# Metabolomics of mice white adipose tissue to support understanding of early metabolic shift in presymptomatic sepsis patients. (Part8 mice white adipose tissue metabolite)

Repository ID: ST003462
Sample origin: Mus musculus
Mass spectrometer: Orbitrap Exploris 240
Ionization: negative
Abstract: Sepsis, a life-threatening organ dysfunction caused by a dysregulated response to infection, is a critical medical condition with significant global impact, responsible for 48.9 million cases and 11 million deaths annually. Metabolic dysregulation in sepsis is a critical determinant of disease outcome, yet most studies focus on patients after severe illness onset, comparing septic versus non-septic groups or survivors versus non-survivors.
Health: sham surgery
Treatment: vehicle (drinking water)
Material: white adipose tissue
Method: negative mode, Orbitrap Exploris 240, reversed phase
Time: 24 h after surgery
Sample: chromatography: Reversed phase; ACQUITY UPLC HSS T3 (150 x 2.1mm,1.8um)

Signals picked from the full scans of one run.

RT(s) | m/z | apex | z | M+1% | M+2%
789 | 602.765 | 2.9e4 | - | - | -
790 | 657.717 | 3.9e4 | - | - | -
790 | 367.877 | 3.5e4 | - | - | -
790 | 522.776 | 3.2e4 | - | - | -
790 | 164.895 | 3.1e4 | - | - | -
790 | 328.891 | 3.0e4 | - | - | -
790 | 147.942 | 2.9e4 | - | - | -
791 | 201.866 | 4.5e4 | - | - | -
791 | 778.710 | 3.6e4 | - | - | -
791 | 228.897 | 3.4e4 | - | - | -
791 | 89.941 | 3.0e4 | - | - | -
791 | 790.696 | 2.7e4 | - | - | -
791 | 257.920 | 5.0e4 | - | - | -
791 | 437.814 | 4.0e4 | - | - | -
791 | 172.894 | 3.8e4 | - | - | -
791 | 333.865 | 3.2e4 | - | - | -
791 | 306.908 | 2.9e4 | - | - | -
791 | 756.740 | 2.9e4 | - | - | -
791 | 203.074 | 2.6e4 | - | - | -
792 | 507.876 | 4.3e4 | - | - | -
792 | 611.718 | 4.0e4 | - | - | -
792 | 426.103 | 3.2e4 | - | - | -
792 | 101.981 | 3.1e4 | - | - | -
792 | 348.839 | 2.7e4 | - | - | -
793 | 112.988 | 3.7e4 | - | - | -
793 | 324.847 | 3.1e4 | - | - | -
793 | 372.901 | 2.7e4 | - | - | -
793 | 582.881 | 3.5e4 | - | - | -
793 | 612.749 | 3.3e4 | - | - | -
793 | 284.878 | 3.1e4 | - | - | -
793 | 544.818 | 3.1e4 | - | - | -
793 | 617.767 | 2.8e4 | - | - | -
793 | 220.945 | 2.7e4 | - | - | -
793 | 405.848 | 2.7e4 | - | - | -
794 | 304.915 | 5.1e4 | - | - | -
794 | 384.874 | 4.3e4 | - | - | -
794 | 276.896 | 3.8e4 | - | - | -
794 | 248.922 | 3.4e4 | - | - | -
794 | 343.893 | 3.2e4 | - | - | -
795 | 102.934 | 7.3e4 | - | - | -
795 | 181.907 | 4.0e4 | - | - | -
795 | 171.947 | 3.6e4 | - | - | -
795 | 174.952 | 3.3e4 | - | - | -
795 | 398.887 | 3.1e4 | - | - | -
795 | 181.977 | 2.7e4 | - | - | -
795 | 123.911 | 2.7e4 | - | - | -
795 | 432.182 | 2.6e4 | - | - | -
795 | 541.824 | 3.9e4 | - | - | -
795 | 748.724 | 3.3e4 | - | - | -
795 | 146.884 | 3.3e4 | - | - | -
795 | 860.679 | 3.1e4 | - | - | -
795 | 530.791 | 3.1e4 | - | - | -
795 | 256.921 | 3.0e4 | - | - | -
796 | 164.895 | 3.4e4 | - | - | -
796 | 260.902 | 3.2e4 | - | - | -
796 | 227.887 | 3.0e4 | - | - | -
797 | 212.921 | 5.7e4 | - | - | -
797 | 312.837 | 5.5e4 | - | - | -
797 | 436.132 | 5.0e4 | - | - | -
797 | 165.894 | 4.1e4 | - | - | -
797 | 178.961 | 3.9e4 | - | - | -
797 | 598.855 | 3.6e4 | - | - | -
797 | 407.879 | 3.1e4 | - | - | -
797 | 187.097 | 2.9e4 | - | - | -
797 | 342.854 | 4.3e4 | - | - | -
797 | 246.908 | 4.1e4 | - | - | -
797 | 519.778 | 4.0e4 | - | - | -
797 | 414.851 | 3.6e4 | - | - | -
797 | 330.886 | 3.1e4 | - | - | -
797 | 128.871 | 2.9e4 | - | - | -
797 | 336.846 | 2.9e4 | - | - | -
797 | 324.908 | 2.9e4 | - | - | -
797 | 305.910 | 2.6e4 | - | - | -
798 | 186.888 | 3.3e4 | - | - | -
798 | 130.984 | 3.1e4 | - | - | -
798 | 657.717 | 2.9e4 | - | - | -
799 | 660.824 | 5.4e4 | - | - | -
799 | 538.801 | 3.8e4 | - | - | -
799 | 238.858 | 3.6e4 | - | - | -
799 | 365.884 | 3.5e4 | - | - | -
799 | 223.951 | 4.3e4 | - | - | -
799 | 517.779 | 4.0e4 | - | - | -
799 | 302.874 | 3.5e4 | - | - | -
799 | 669.749 | 3.4e4 | - | - | -
800 | 418.846 | 3.5e4 | - | - | -
800 | 535.807 | 3.4e4 | - | - | -
801 | 527.808 | 4.4e4 | - | - | -
801 | 83.931 | 4.0e4 | - | - | -
801 | 271.874 | 3.8e4 | - | - | -
801 | 206.855 | 4.9e4 | - | - | -
801 | 278.890 | 4.3e4 | - | - | -
801 | 154.974 | 4.1e4 | - | - | -
801 | 454.135 | 3.0e4 | - | - | -
801 | 101.981 | 2.8e4 | - | - | -
802 | 372.901 | 4.0e4 | - | - | -
802 | 306.859 | 2.9e4 | - | - | -
802 | 146.884 | 2.7e4 | - | - | -
803 | 553.876 | 3.5e4 | - | - | -
803 | 114.949 | 3.5e4 | - | - | -
803 | 404.954 | 3.4e4 | - | - | -
803 | 402.851 | 2.8e4 | - | - | -
803 | 219.951 | 1.3e5 | - | - | -
803 | 426.103 | 3.4e4 | - | - | -
803 | 319.890 | 3.2e4 | - | - | -
803 | 191.946 | 3.1e4 | - | - | -
804 | 452.923 | 4.0e4 | - | - | -
804 | 189.889 | 3.7e4 | - | - | -
804 | 147.939 | 3.7e4 | - | - | -
804 | 123.911 | 3.4e4 | - | - | -
804 | 174.961 | 3.0e4 | - | - | -
804 | 630.764 | 2.9e4 | - | - | -
804 | 756.741 | 2.7e4 | - | - | -
805 | 157.863 | 3.1e4 | - | - | -
805 | 327.906 | 3.5e4 | - | - | -
805 | 147.942 | 3.5e4 | - | - | -
805 | 337.876 | 3.0e4 | - | - | -
806 | 219.951 | 1.1e5 | - | - | -
806 | 466.796 | 3.1e4 | - | - | -
807 | 561.865 | 4.8e4 | - | - | -
807 | 174.952 | 4.2e4 | - | - | -
807 | 251.915 | 3.8e4 | - | - | -
807 | 141.936 | 3.5e4 | - | - | -
807 | 290.890 | 3.1e4 | - | - | -
807 | 168.836 | 3.1e4 | - | - | -
807 | 369.878 | 3.0e4 | - | - | -
807 | 414.851 | 3.0e4 | - | - | -
807 | 455.786 | 2.9e4 | - | - | -
807 | 136.872 | 2.7e4 | - | - | -
807 | 175.962 | 5.5e4 | - | - | -
807 | 463.890 | 4.7e4 | - | - | -
807 | 186.934 | 4.2e4 | - | - | -
807 | 579.812 | 3.9e4 | - | - | -
807 | 325.907 | 3.8e4 | - | - | -
807 | 790.696 | 3.5e4 | - | - | -
807 | 305.910 | 2.6e4 | - | - | -
808 | 624.707 | 3.7e4 | - | - | -
808 | 236.920 | 3.3e4 | - | - | -
808 | 482.811 | 2.6e4 | - | - | -
808 | 176.949 | 4.8e4 | - | - | -
808 | 155.897 | 4.0e4 | - | - | -
808 | 483.792 | 3.6e4 | - | - | -
808 | 527.808 | 3.5e4 | - | - | -
808 | 591.762 | 3.3e4 | - | - | -
808 | 227.887 | 2.7e4 | - | - | -
808 | 538.825 | 2.7e4 | - | - | -
809 | 131.944 | 3.1e4 | - | - | -
810 | 102.934 | 8.3e4 | - | - | -
810 | 251.938 | 4.6e4 | - | - | -
810 | 468.816 | 3.7e4 | - | - | -
810 | 403.849 | 3.0e4 | - | - | -
810 | 165.894 | 4.6e4 | - | - | -
810 | 83.931 | 4.0e4 | - | - | -
810 | 284.878 | 3.4e4 | - | - | -
811 | 450.843 | 3.8e4 | - | - | -
811 | 690.750 | 3.5e4 | - | - | -
811 | 748.723 | 3.0e4 | - | - | -
811 | 616.768 | 2.8e4 | - | - | -
812 | 344.864 | 3.8e4 | - | - | -
812 | 340.203 | 3.4e4 | - | - | -
812 | 556.720 | 3.2e4 | - | - | -
812 | 119.033 | 2.9e4 | - | - | -
813 | 170.833 | 5.5e4 | - | - | -
813 | 407.879 | 3.8e4 | - | - | -
813 | 343.893 | 3.4e4 | - | - | -
813 | 204.974 | 3.2e4 | - | - | -
813 | 174.951 | 2.7e4 | - | - | -
814 | 462.878 | 6.9e4 | - | - | -
814 | 173.876 | 3.8e4 | - | - | -
814 | 500.784 | 3.6e4 | - | - | -
814 | 417.849 | 3.6e4 | - | - | -
814 | 162.933 | 3.5e4 | - | - | -
814 | 594.838 | 3.2e4 | - | - | -
814 | 126.905 | 2.7e4 | - | - | -
814 | 319.890 | 2.6e4 | - | - | -
815 | 414.851 | 3.6e4 | - | - | -
815 | 178.961 | 3.4e4 | - | - | -
815 | 328.891 | 3.4e4 | - | - | -
815 | 532.810 | 2.7e4 | - | - | -
815 | 230.905 | 2.7e4 | - | - | -
816 | 672.780 | 4.3e4 | - | - | -
816 | 216.870 | 3.6e4 | - | - | -
816 | 617.767 | 3.2e4 | - | - | -
816 | 398.887 | 2.9e4 | - | - | -
816 | 630.764 | 2.7e4 | - | - | -
816 | 324.846 | 2.6e4 | - | - | -
816 | 200.859 | 1.1e5 | - | - | -
816 | 87.925 | 4.8e4 | - | - | -
816 | 372.901 | 4.7e4 | - | - | -
816 | 201.867 | 4.0e4 | - | - | -
816 | 426.829 | 3.6e4 | - | - | -
816 | 452.923 | 3.4e4 | - | - | -
816 | 778.711 | 3.2e4 | - | - | -
816 | 260.902 | 2.7e4 | - | - | -
816 | 159.947 | 2.6e4 | - | - | -
817 | 544.819 | 3.9e4 | - | - | -
817 | 136.872 | 3.7e4 | - | - | -
817 | 290.890 | 3.5e4 | - | - | -
817 | 455.786 | 3.1e4 | - | - | -
817 | 202.929 | 2.8e4 | - | - | -
817 | 641.777 | 2.6e4 | - | - | -
818 | 219.951 | 1.2e5 | - | - | -
818 | 394.817 | 3.5e4 | - | - | -
818 | 204.897 | 2.9e4 | - | - | -
818 | 550.800 | 4.1e4 | - | - | -
818 | 582.881 | 3.2e4 | - | - | -
819 | 191.932 | 5.5e4 | - | - | -
819 | 437.814 | 3.4e4 | - | - | -
819 | 305.910 | 3.1e4 | - | - | -
820 | 155.897 | 3.9e4 | - | - | -
820 | 100.953 | 3.8e4 | - | - | -
820 | 117.000 | 3.1e4 | - | - | -
820 | 128.871 | 3.0e4 | - | - | -
820 | 219.951 | 1.3e5 | - | - | -
820 | 166.994 | 4.1e4 | - | - | -
820 | 193.839 | 3.3e4 | - | - | -
820 | 463.890 | 3.3e4 | - | - | -
820 | 330.899 | 3.0e4 | - | - | -
820 | 105.017 | 2.6e4 | - | - | -
821 | 350.858 | 3.3e4 | - | - | -
821 | 187.873 | 2.9e4 | - | - | -
822 | 308.864 | 3.7e4 | - | - | -
822 | 579.813 | 3.6e4 | - | - | -
822 | 285.853 | 3.4e4 | - | - | -
822 | 261.890 | 2.6e4 | - | - | -
823 | 154.974 | 4.3e4 | - | - | -
823 | 141.936 | 3.9e4 | - | - | -
823 | 432.182 | 3.6e4 | - | - | -
823 | 667.704 | 3.4e4 | - | - | -
823 | 744.784 | 3.3e4 | - | - | -
824 | 158.893 | 4.9e4 | - | - | -
824 | 483.792 | 3.1e4 | - | - | -
825 | 519.778 | 4.7e4 | - | - | -
825 | 450.842 | 4.3e4 | - | - | -
825 | 124.891 | 3.4e4 | - | - | -
825 | 246.908 | 3.1e4 | - | - | -
825 | 173.876 | 3.0e4 | - | - | -
826 | 175.962 | 5.2e4 | - | - | -
826 | 598.854 | 4.4e4 | - | - | -
826 | 403.849 | 3.2e4 | - | - | -
826 | 611.718 | 3.2e4 | - | - | -
826 | 388.890 | 2.9e4 | - | - | -
826 | 591.762 | 2.8e4 | - | - | -
826 | 725.703 | 2.6e4 | - | - | -
826 | 102.934 | 9.1e4 | - | - | -
826 | 127.942 | 5.3e4 | - | - | -
826 | 132.923 | 4.5e4 | - | - | -
826 | 174.926 | 4.3e4 | - | - | -
826 | 171.947 | 3.6e4 | - | - | -
826 | 616.787 | 3.3e4 | - | - | -
826 | 284.878 | 3.1e4 | - | - | -
826 | 165.894 | 3.0e4 | - | - | -
826 | 756.741 | 2.9e4 | - | - | -
826 | 414.851 | 2.8e4 | - | - | -
827 | 556.720 | 3.5e4 | - | - | -
828 | 212.921 | 5.3e4 | - | - | -
828 | 778.713 | 4.3e4 | - | - | -
828 | 257.920 | 3.9e4 | - | - | -
828 | 407.879 | 3.3e4 | - | - | -
828 | 320.834 | 3.2e4 | - | - | -
828 | 191.946 | 2.9e4 | - | - | -
828 | 517.779 | 3.8e4 | - | - | -
828 | 208.977 | 3.3e4 | - | - | -
828 | 538.801 | 2.9e4 | - | - | -
828 | 340.203 | 2.8e4 | - | - | -
829 | 482.811 | 3.2e4 | - | - | -
829 | 136.906 | 3.0e4 | - | - | -
829 | 748.724 | 2.8e4 | - | - | -
829 | 256.921 | 2.7e4 | - | - | -
829 | 142.929 | 2.6e4 | - | - | -
830 | 606.787 | 3.6e4 | - | - | -
830 | 193.997 | 3.2e4 | - | - | -
830 | 597.790 | 2.9e4 | - | - | -
830 | 305.910 | 2.7e4 | - | - | -
831 | 271.874 | 4.2e4 | - | - | -
831 | 306.908 | 4.1e4 | - | - | -
831 | 426.829 | 3.5e4 | - | - | -
832 | 305.860 | 5.2e4 | - | - | -
832 | 224.909 | 4.3e4 | - | - | -
832 | 289.895 | 4.8e4 | - | - | -
832 | 582.881 | 3.8e4 | - | - | -
832 | 594.838 | 3.8e4 | - | - | -
832 | 624.708 | 3.7e4 | - | - | -
833 | 233.890 | 5.0e4 | - | - | -
833 | 189.889 | 3.6e4 | - | - | -
833 | 276.896 | 3.5e4 | - | - | -
833 | 130.984 | 3.5e4 | - | - | -
833 | 214.880 | 3.4e4 | - | - | -
833 | 131.944 | 3.0e4 | - | - | -
834 | 244.884 | 3.1e4 | - | - | -
834 | 182.902 | 2.9e4 | - | - | -
834 | 488.779 | 2.8e4 | - | - | -
834 | 134.875 | 2.7e4 | - | - | -
834 | 104.929 | 4.1e4 | - | - | -
834 | 290.890 | 3.5e4 | - | - | -
835 | 451.808 | 3.8e4 | - | - | -
835 | 164.895 | 3.7e4 | - | - | -
835 | 394.818 | 3.2e4 | - | - | -
835 | 766.695 | 3.7e4 | - | - | -
835 | 155.897 | 3.7e4 | - | - | -
835 | 541.824 | 3.3e4 | - | - | -
835 | 778.712 | 3.1e4 | - | - | -
835 | 384.874 | 3.1e4 | - | - | -
835 | 347.841 | 3.0e4 | - | - | -
835 | 209.918 | 2.8e4 | - | - | -
836 | 83.931 | 6.6e4 | - | - | -
836 | 147.947 | 6.2e4 | - | - | -
836 | 285.853 | 4.5e4 | - | - | -
836 | 302.874 | 4.5e4 | - | - | -
836 | 235.827 | 4.2e4 | - | - | -
836 | 201.866 | 4.0e4 | - | - | -
836 | 173.876 | 3.6e4 | - | - | -
836 | 260.902 | 3.4e4 | - | - | -
836 | 369.877 | 3.3e4 | - | - | -
836 | 321.872 | 3.1e4 | - | - | -
836 | 174.961 | 2.7e4 | - | - | -
837 | 464.803 | 5.0e4 | - | - | -
837 | 318.891 | 3.8e4 | - | - | -
837 | 204.974 | 3.7e4 | - | - | -
837 | 348.839 | 3.4e4 | - | - | -
837 | 146.942 | 3.1e4 | - | - | -
837 | 344.864 | 2.6e4 | - | - | -
837 | 219.951 | 1.3e5 | - | - | -
837 | 672.780 | 4.4e4 | - | - | -
837 | 466.796 | 3.9e4 | - | - | -
837 | 611.717 | 3.4e4 | - | - | -
837 | 402.851 | 3.0e4 | - | - | -
837 | 292.883 | 2.9e4 | - | - | -
837 | 327.906 | 2.7e4 | - | - | -
838 | 297.925 | 4.8e4 | - | - | -
838 | 237.959 | 3.2e4 | - | - | -
839 | 518.831 | 4.1e4 | - | - | -
839 | 328.891 | 3.3e4 | - | - | -
839 | 203.074 | 2.9e4 | - | - | -
839 | 261.881 | 2.6e4 | - | - | -
839 | 598.855 | 4.5e4 | - | - | -
839 | 209.928 | 2.7e4 | - | - | -
840 | 308.864 | 4.4e4 | - | - | -
840 | 617.768 | 3.4e4 | - | - | -
840 | 319.890 | 3.3e4 | - | - | -
840 | 189.940 | 2.9e4 | - | - | -
841 | 417.849 | 3.5e4 | - | - | -
841 | 630.764 | 2.7e4 | - | - | -
841 | 481.792 | 2.7e4 | - | - | -
841 | 418.846 | 3.9e4 | - | - | -
841 | 114.949 | 3.7e4 | - | - | -
841 | 191.946 | 3.4e4 | - | - | -
841 | 324.908 | 3.1e4 | - | - | -
842 | 403.850 | 3.4e4 | - | - | -
842 | 141.868 | 2.7e4 | - | - | -
843 | 102.934 | 7.3e4 | - | - | -
843 | 294.880 | 4.4e4 | - | - | -
843 | 318.798 | 4.2e4 | - | - | -
843 | 228.897 | 3.7e4 | - | - | -
843 | 218.952 | 3.7e4 | - | - | -
843 | 131.944 | 3.6e4 | - | - | -
843 | 522.776 | 3.6e4 | - | - | -
843 | 236.879 | 3.3e4 | - | - | -
843 | 100.953 | 4.2e4 | - | - | -
843 | 672.780 | 3.1e4 | - | - | -
843 | 123.911 | 2.9e4 | - | - | -
843 | 641.778 | 2.7e4 | - | - | -
843 | 178.904 | 2.6e4 | - | - | -
844 | 320.834 | 3.4e4 | - | - | -
844 | 238.858 | 3.2e4 | - | - | -
844 | 667.705 | 3.1e4 | - | - | -
844 | 306.859 | 3.0e4 | - | - | -
844 | 591.761 | 3.0e4 | - | - | -
845 | 124.891 | 4.4e4 | - | - | -
845 | 579.813 | 3.4e4 | - | - | -
845 | 216.870 | 3.3e4 | - | - | -
845 | 325.907 | 3.9e4 | - | - | -
845 | 266.897 | 3.6e4 | - | - | -
845 | 748.724 | 3.4e4 | - | - | -
845 | 141.936 | 2.8e4 | - | - | -
846 | 474.781 | 4.1e4 | - | - | -
846 | 276.896 | 3.6e4 | - | - | -
846 | 117.000 | 3.6e4 | - | - | -
846 | 464.164 | 3.6e4 | - | - | -
846 | 657.717 | 3.4e4 | - | - | -
847 | 200.859 | 1.1e5 | - | - | -
847 | 312.836 | 7.6e4 | - | - | -
847 | 142.929 | 5.1e4 | - | - | -
847 | 162.934 | 5.0e4 | - | - | -
847 | 201.867 | 4.3e4 | - | - | -
847 | 133.904 | 4.1e4 | - | - | -
847 | 256.868 | 3.6e4 | - | - | -
847 | 202.929 | 3.5e4 | - | - | -
847 | 259.872 | 3.3e4 | - | - | -
847 | 544.819 | 3.2e4 | - | - | -
847 | 582.881 | 3.2e4 | - | - | -
847 | 330.899 | 3.2e4 | - | - | -
847 | 223.902 | 1.4e5 | - | - | -
847 | 136.984 | 5.9e4 | - | - | -
847 | 550.800 | 4.2e4 | - | - | -
847 | 342.854 | 4.1e4 | - | - | -
847 | 778.712 | 3.3e4 | - | - | -
848 | 673.742 | 5.3e4 | - | - | -
848 | 557.871 | 4.2e4 | - | - | -
848 | 365.884 | 3.9e4 | - | - | -
848 | 468.817 | 3.7e4 | - | - | -
